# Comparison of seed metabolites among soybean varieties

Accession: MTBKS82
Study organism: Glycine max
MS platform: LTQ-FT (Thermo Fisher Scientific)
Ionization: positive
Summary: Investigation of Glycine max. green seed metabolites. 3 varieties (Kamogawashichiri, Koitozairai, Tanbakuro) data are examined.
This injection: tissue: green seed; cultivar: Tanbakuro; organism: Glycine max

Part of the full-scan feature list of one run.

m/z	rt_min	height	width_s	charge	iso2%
559.353	34.52	1.0e3	17	-	-
236.179	34.52	7.9e2	54	-	-
376.011	34.59	8.7e2	16	-	-
307.821	34.63	3.0e3	10	3	-
380.042	34.63	1.3e3	32	-	-
923.116	34.63	1.2e3	23	-	-
461.773	34.66	4.6e3	8	2	-
307.824	34.66	4.1e3	16	3	-
461.724	34.66	4.1e3	16	2	-
307.830	34.66	2.6e3	12	3	-
924.309	34.66	2.3e3	16	3	-
230.871	34.66	2.3e3	8	-	-
462.210	34.66	2.0e3	12	-	-
923.171	34.66	1.9e3	10	-	-
307.816	34.66	1.9e3	15	3	-
307.842	34.66	1.7e3	12	-	-
923.909	34.66	1.6e3	14	3	-
923.856	34.66	1.2e3	10	-	-
924.889	34.66	1.2e3	14	-	-
756.537	34.66	9.4e2	47	-	-
307.838	34.69	5.0e3	12	3	-
307.826	34.69	4.6e3	10	3	-
461.778	34.69	2.1e3	14	2	-
461.794	34.69	1.7e3	12	-	-
923.771	34.69	1.6e3	14	2	-
780.568	34.69	1.5e3	28	-	-
461.787	34.69	1.5e3	12	-	-
924.756	34.69	1.5e3	10	-	-
378.016	34.72	2.8e3	48	-	-
376.019	34.72	2.6e3	29	-	-
923.796	34.72	2.1e3	10	1	-
376.032	34.72	1.9e3	201	-	-
461.696	34.72	1.8e3	10	-	-
308.156	34.72	1.6e3	12	-	-
307.811	34.72	1.6e3	10	-	-
461.682	34.72	1.4e3	19	-	-
924.146	34.72	1.0e3	12	-	-
811.378	34.76	1.2e3	25	-	-
378.039	34.83	2.9e3	44	-	-
425.266	34.83	1.9e3	23	-	-
780.512	34.83	1.1e3	15	-	-
714.468	34.83	1.1e3	22	-	-
695.399	34.83	8.0e2	21	-	-
810.396	34.87	1.7e3	55	-	-
559.342	34.87	1.6e3	69	-	-
716.542	34.87	8.2e2	22	-	-
1039.548	34.91	1.9e3	19	1	-
1125.687	34.91	1.6e3	57	-	-
740.538	34.95	1.0e3	17	-	-
714.530	34.99	2.3e3	117	-	-
781.571	34.99	1.2e3	20	-	-
923.290	34.99	1.2e3	15	-	-
710.503	34.99	1.2e3	26	-	-
1119.601	34.99	1.2e3	64	-	-
476.262	35.03	1.7e3	15	-	-
1101.577	35.03	1.6e3	97	1	-
451.282	35.03	1.5e3	22	-	-
1120.693	35.03	1.2e3	24	-	-
380.027	35.03	1.1e3	28	-	-
1123.593	35.03	9.8e2	21	-	-
1132.791	35.03	8.4e2	24	-	-
971.523	35.07	3.7e3	12	-	-
540.947	35.07	3.0e3	39	-	-
469.354	35.07	2.8e3	133	-	-
551.351	35.07	2.1e3	36	-	-
376.019	35.07	1.8e3	12	-	-
711.494	35.07	1.5e3	21	-	-
756.514	35.07	1.3e3	26	-	-
1102.787	35.07	1.2e3	79	-	-
695.448	35.07	1.1e3	15	-	-
696.435	35.07	1.0e3	26	-	-
1139.738	35.07	9.4e2	22	-	-
811.919	35.11	2.7e3	62	-	-
810.350	35.11	1.1e3	39	-	-
1139.701	35.11	1.0e3	31	1	-
714.519	35.16	5.0e3	133	-	-
714.573	35.16	3.3e3	93	-	-
810.441	35.16	1.8e3	40	-	-
1140.617	35.16	1.5e3	24	-	-
713.496	35.16	1.5e3	12	-	-
709.516	35.16	1.3e3	20	-	-
614.330	35.20	3.6e3	14	-	-
714.483	35.20	3.3e3	182	-	-
716.524	35.20	3.2e3	148	-	-
697.471	35.20	1.8e3	19	-	-
1124.713	35.20	1.6e3	59	-	-
597.278	35.20	1.6e3	7	-	-
551.854	35.20	1.4e3	19	-	-
728.523	35.20	1.3e3	19	-	-
117.589	35.20	9.9e2	12	-	-
716.559	35.23	4.4e3	102	-	-
714.587	35.23	2.6e3	171	-	-
626.280	35.23	1.8e3	52	-	-
304.641	35.23	1.3e3	77	-	-
609.242	35.23	1.1e3	78	-	-
1118.775	35.27	3.1e3	33	-	-
236.184	35.27	2.8e3	41	-	-
357.268	35.27	1.5e3	75	-	-
810.897	35.27	1.4e3	45	-	-
1123.735	35.31	1.2e3	19	-	-
